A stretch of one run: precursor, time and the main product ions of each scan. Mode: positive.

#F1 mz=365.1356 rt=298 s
> 120.066 (554)
> 228.931 (472)
> 254.102 (463)
> 255.097 (481)
> 256.108 (563)
> 308.036 (481)
> 316.086 (536)
> 325.069 (581)
> 346.009 (436)
> 365.136 (999)

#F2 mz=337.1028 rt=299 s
> 112.042 (265)
> 237.073 (310)
> 243.964 (316)
> 266.192 (344)
> 285.040 (277)
> 298.127 (361)
> 303.035 (310)
> 306.948 (265)
> 319.115 (293)
> 337.106 (999)

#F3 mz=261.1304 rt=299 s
> 102.973 (343)
> 113.056 (294)
> 162.008 (304)
> 196.975 (245)
> 217.962 (250)
> 220.021 (304)
> 221.025 (255)
> 239.082 (264)
> 256.951 (289)
> 261.129 (999)

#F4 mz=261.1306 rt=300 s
> 82.023 (113)
> 95.083 (146)
> 143.997 (125)
> 197.006 (120)
> 220.955 (51)
> 221.037 (33)
> 237.952 (133)
> 239.962 (179)
> 251.083 (115)
> 261.130 (999)

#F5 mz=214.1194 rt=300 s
> 84.959 (853)
> 103.046 (586)
> 105.054 (533)
> 107.085 (653)
> 125.985 (839)
> 162.005 (573)
> 183.050 (986)
> 196.144 (533)
> 202.061 (759)
> 214.120 (999)

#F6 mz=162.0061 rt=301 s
> 84.959 (430)
> 99.971 (458)
> 125.991 (448)
> 137.052 (486)
> 137.985 (373)
> 139.981 (999)
> 143.996 (588)
> 144.064 (476)
> 151.067 (364)
> 152.083 (373)

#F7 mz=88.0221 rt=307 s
> 79.518 (819)
> 88.024 (999)

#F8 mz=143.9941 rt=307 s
> 84.961 (542)
> 85.034 (137)
> 86.058 (325)
> 101.069 (280)
> 119.952 (280)
> 120.016 (160)
> 121.964 (228)
> 122.019 (348)
> 141.072 (314)
> 143.996 (999)

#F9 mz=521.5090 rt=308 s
> 189.980 (666)
> 263.019 (599)
> 375.929 (504)
> 397.061 (523)
> 425.433 (495)
> 437.475 (599)
> 442.492 (495)
> 454.919 (580)
> 468.108 (628)
> 498.484 (999)

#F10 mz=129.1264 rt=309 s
> 97.993 (999)
> 111.111 (844)

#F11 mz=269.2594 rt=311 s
> 80.948 (557)
> 158.155 (586)
> 167.094 (528)
> 169.117 (519)
> 172.097 (615)
> 176.939 (577)
> 186.110 (989)
> 209.188 (557)
> 266.067 (749)
> 269.258 (999)

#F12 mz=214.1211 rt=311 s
> 102.086 (491)
> 125.986 (704)
> 127.072 (336)
> 149.044 (336)
> 172.101 (475)
> 179.144 (401)
> 184.076 (360)
> 195.024 (328)
> 198.062 (319)
> 214.120 (999)

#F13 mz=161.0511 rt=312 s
> 101.957 (742)
> 115.980 (823)
> 116.006 (486)
> 121.971 (500)
> 137.982 (459)
> 139.979 (486)
> 144.004 (851)
> 147.041 (918)
> 150.043 (621)
> 150.069 (999)

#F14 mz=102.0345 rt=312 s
> 79.019 (280)
> 81.996 (104)
> 87.916 (85)
> 88.023 (999)
> 91.033 (99)
> 97.028 (267)
> 100.030 (93)

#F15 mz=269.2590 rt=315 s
> 124.053 (261)
> 151.035 (261)
> 172.096 (192)
> 173.102 (234)
> 186.112 (284)
> 195.077 (266)
> 226.253 (280)
> 229.097 (179)
> 246.984 (220)
> 269.259 (999)

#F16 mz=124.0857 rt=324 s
> 84.041 (125)
> 88.025 (189)
> 116.072 (37)
> 124.088 (999)

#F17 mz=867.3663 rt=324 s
> 223.097 (292)
> 273.157 (323)
> 325.236 (310)
> 343.123 (310)
> 344.130 (304)
> 438.189 (292)
> 453.168 (999)
> 454.155 (316)
> 491.033 (298)
> 637.150 (292)

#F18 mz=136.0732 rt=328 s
> 98.988 (249)
> 117.939 (208)
> 120.025 (273)
> 124.051 (179)
> 125.047 (224)
> 133.000 (241)
> 136.073 (999)

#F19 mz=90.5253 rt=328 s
> 79.019 (414)
> 80.017 (174)
> 87.004 (234)
> 88.023 (999)

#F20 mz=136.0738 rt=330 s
> 94.971 (9)
> 115.046 (88)
> 136.074 (999)

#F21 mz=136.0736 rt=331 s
> 77.919 (24)
> 94.066 (204)
> 124.047 (44)
> 125.985 (257)
> 136.074 (999)

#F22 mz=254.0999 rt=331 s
> 87.045 (198)
> 114.093 (213)
> 141.021 (181)
> 172.097 (535)
> 173.110 (181)
> 190.998 (174)
> 203.032 (209)
> 239.155 (241)
> 239.182 (220)
> 254.098 (999)

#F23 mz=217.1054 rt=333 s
> 89.057 (307)
> 110.031 (28)
> 112.879 (28)
> 151.932 (201)
> 157.055 (234)
> 174.972 (223)
> 193.133 (179)
> 193.927 (212)
> 194.977 (156)
> 217.105 (999)

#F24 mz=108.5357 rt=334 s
> 76.097 (86)
> 97.028 (999)
> 97.992 (568)

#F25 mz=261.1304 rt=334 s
> 88.962 (170)
> 113.965 (225)
> 140.078 (149)
> 160.985 (184)
> 162.011 (163)
> 183.042 (187)
> 231.892 (156)
> 236.960 (153)
> 259.137 (239)
> 261.130 (999)

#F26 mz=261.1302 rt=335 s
> 134.015 (104)
> 137.013 (101)
> 162.006 (111)
> 180.023 (115)
> 188.085 (99)
> 189.098 (101)
> 229.082 (111)
> 242.056 (101)
> 249.068 (151)
> 261.132 (999)

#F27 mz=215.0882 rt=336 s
> 114.089 (999)
> 133.972 (592)
> 156.997 (500)
> 173.151 (674)
> 178.997 (418)
> 189.016 (418)
> 193.080 (151)
> 194.913 (116)
> 205.042 (476)

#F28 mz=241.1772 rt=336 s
> 112.953 (263)
> 113.061 (328)
> 130.061 (370)
> 153.083 (263)
> 173.099 (295)
> 197.917 (338)
> 199.127 (344)
> 201.121 (295)
> 213.034 (365)
> 241.180 (999)

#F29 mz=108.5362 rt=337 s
> 97.528 (533)
> 98.514 (999)

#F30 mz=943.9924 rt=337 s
> 302.189 (509)
> 440.473 (653)
> 573.933 (547)
> 606.710 (451)
> 609.598 (528)
> 670.138 (509)
> 800.787 (480)
> 857.397 (634)
> 881.503 (500)
> 943.989 (999)

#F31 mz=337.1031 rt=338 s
> 111.060 (189)
> 157.087 (218)
> 176.068 (235)
> 213.092 (189)
> 249.081 (248)
> 280.178 (235)
> 303.064 (206)
> 335.212 (243)
> 335.310 (222)
> 337.105 (999)

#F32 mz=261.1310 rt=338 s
> 119.045 (143)
> 121.025 (137)
> 134.954 (137)
> 144.989 (137)
> 193.987 (143)
> 201.164 (129)
> 219.124 (149)
> 224.120 (135)
> 225.232 (206)
> 261.133 (999)

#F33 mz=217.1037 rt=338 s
> 114.059 (345)
> 141.050 (239)
> 160.086 (287)
> 169.987 (271)
> 170.156 (229)
> 183.023 (308)
> 189.092 (287)
> 192.967 (244)
> 200.096 (197)
> 217.101 (999)

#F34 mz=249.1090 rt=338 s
> 136.073 (999)
> 137.076 (528)
> 154.086 (480)
> 161.018 (442)
> 169.058 (509)
> 170.997 (547)
> 202.888 (653)
> 210.035 (394)
> 225.088 (451)
> 232.073 (442)

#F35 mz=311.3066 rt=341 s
> 85.104 (427)
> 135.047 (572)
> 196.120 (450)
> 221.151 (420)
> 255.028 (579)
> 266.207 (671)
> 273.049 (442)
> 288.121 (541)
> 303.051 (427)
> 311.310 (999)

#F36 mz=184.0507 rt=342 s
> 101.952 (739)
> 131.018 (519)
> 142.971 (538)
> 143.964 (701)
> 143.991 (595)
> 156.139 (576)
> 170.043 (509)
> 173.047 (586)
> 182.051 (999)
> 184.050 (595)

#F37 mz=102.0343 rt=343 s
> 78.989 (167)
> 79.017 (753)
> 81.933 (135)
> 84.957 (381)
> 88.023 (999)
> 89.966 (146)
> 91.000 (182)
> 91.029 (337)
> 97.028 (580)
> 100.033 (193)

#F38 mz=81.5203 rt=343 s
> 79.018 (999)

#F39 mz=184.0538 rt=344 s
> 83.952 (755)
> 97.966 (999)
> 105.035 (666)
> 131.015 (732)
> 134.018 (688)
> 142.976 (721)
> 156.148 (732)
> 161.036 (522)
> 164.037 (544)
> 167.014 (666)

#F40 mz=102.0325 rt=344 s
> 79.016 (479)
> 88.002 (227)
> 88.023 (999)
> 89.022 (172)
> 90.974 (57)
> 97.029 (703)
> 100.033 (44)

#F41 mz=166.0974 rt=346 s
> 84.964 (202)
> 97.989 (161)
> 100.017 (152)
> 120.981 (161)
> 121.075 (164)
> 124.090 (325)
> 125.080 (135)
> 142.966 (182)
> 143.996 (264)
> 166.096 (999)

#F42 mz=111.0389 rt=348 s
> 87.002 (739)
> 88.019 (999)
> 90.947 (821)
> 91.025 (780)
> 96.008 (890)
> 97.030 (821)
> 98.017 (807)
> 99.015 (753)
> 100.033 (876)
> 100.065 (452)

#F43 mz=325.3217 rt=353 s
> 89.058 (522)
> 168.145 (721)
> 177.165 (766)
> 197.160 (544)
> 212.130 (511)
> 261.145 (566)
> 267.269 (677)
> 285.274 (677)
> 321.031 (611)
> 325.320 (999)

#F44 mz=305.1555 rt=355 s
> 113.064 (999)
> 159.117 (486)
> 187.005 (597)
> 190.111 (749)
> 206.052 (639)
> 241.000 (680)
> 242.026 (527)
> 264.035 (791)
> 289.152 (666)
> 293.206 (500)

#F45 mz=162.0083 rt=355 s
> 117.989 (718)
> 118.119 (78)
> 119.895 (250)
> 124.056 (468)
> 133.066 (843)
> 144.001 (999)
> 151.998 (999)

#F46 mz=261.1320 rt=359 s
> 98.992 (152)
> 111.120 (137)
> 121.027 (130)
> 160.089 (125)
> 167.043 (110)
> 190.975 (165)
> 201.130 (108)
> 203.037 (110)
> 220.923 (133)
> 261.132 (999)

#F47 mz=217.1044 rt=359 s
> 109.030 (500)
> 131.083 (379)
> 133.930 (285)
> 163.109 (379)
> 171.106 (335)
> 195.044 (310)
> 200.032 (335)
> 204.118 (436)
> 215.096 (367)
> 217.106 (999)

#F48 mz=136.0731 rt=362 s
> 94.039 (264)
> 109.078 (276)
> 115.048 (471)
> 136.074 (999)

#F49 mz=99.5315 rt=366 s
> 82.013 (375)
> 88.004 (682)
> 88.023 (999)
> 89.014 (730)
> 97.026 (500)

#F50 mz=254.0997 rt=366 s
> 81.072 (235)
> 87.050 (202)
> 172.096 (999)
> 193.996 (182)
> 211.146 (182)
> 218.945 (169)
> 230.091 (179)
> 236.146 (169)
> 239.160 (261)
> 254.099 (308)

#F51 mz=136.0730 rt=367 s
> 104.895 (134)
> 120.961 (208)
> 124.051 (255)
> 125.034 (277)
> 136.075 (999)

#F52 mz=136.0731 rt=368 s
> 117.066 (156)
> 120.420 (14)
> 124.051 (240)
> 136.074 (999)

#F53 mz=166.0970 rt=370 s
> 84.960 (293)
> 120.981 (278)
> 123.074 (318)
> 124.088 (497)
> 124.981 (268)
> 125.994 (303)
> 144.001 (328)
> 161.999 (278)
> 162.204 (353)
> 166.100 (999)

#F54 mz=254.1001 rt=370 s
> 87.042 (719)
> 125.003 (432)
> 128.085 (390)
> 135.009 (508)
> 172.034 (423)
> 172.097 (999)
> 194.958 (491)
> 213.980 (517)
> 241.073 (432)
> 254.098 (923)

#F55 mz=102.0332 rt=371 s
> 79.015 (966)
> 84.960 (283)
> 85.029 (400)
> 88.024 (999)
> 90.998 (311)
> 97.027 (682)

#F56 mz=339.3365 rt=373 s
> 136.079 (178)
> 181.052 (155)
> 257.150 (163)
> 274.899 (126)
> 277.026 (147)
> 297.096 (147)
> 299.675 (165)
> 337.104 (160)
> 337.188 (168)
> 339.335 (999)

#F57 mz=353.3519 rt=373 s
> 216.068 (235)
> 237.006 (254)
> 267.031 (218)
> 293.212 (186)
> 297.226 (183)
> 307.197 (202)
> 311.014 (193)
> 313.889 (186)
> 331.301 (218)
> 353.357 (999)

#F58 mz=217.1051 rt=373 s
> 85.038 (255)
> 108.044 (217)
> 112.991 (183)
> 117.008 (340)
> 149.088 (238)
> 176.947 (225)
> 198.155 (191)
> 206.077 (200)
> 212.993 (140)
> 217.106 (999)

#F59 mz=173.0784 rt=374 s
> 114.090 (999)
> 132.078 (463)
> 137.959 (263)
> 140.022 (862)
> 152.049 (526)
> 159.104 (368)
> 170.039 (379)
> 173.075 (883)

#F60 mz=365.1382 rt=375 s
> 172.096 (182)
> 176.879 (179)
> 196.128 (185)
> 225.029 (195)
> 226.957 (238)
> 235.201 (179)
> 254.107 (443)
> 335.124 (162)
> 350.337 (212)
> 365.138 (999)

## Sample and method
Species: Pan troglodytes
Mass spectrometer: maXis
Preparation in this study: Skin swabs extracted; C18 reversed-phase LC-MS/MS, positive mode, maXis qTOF.
Run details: material: skin swab; method: C18 reversed-phase, positive mode, maXis
Project: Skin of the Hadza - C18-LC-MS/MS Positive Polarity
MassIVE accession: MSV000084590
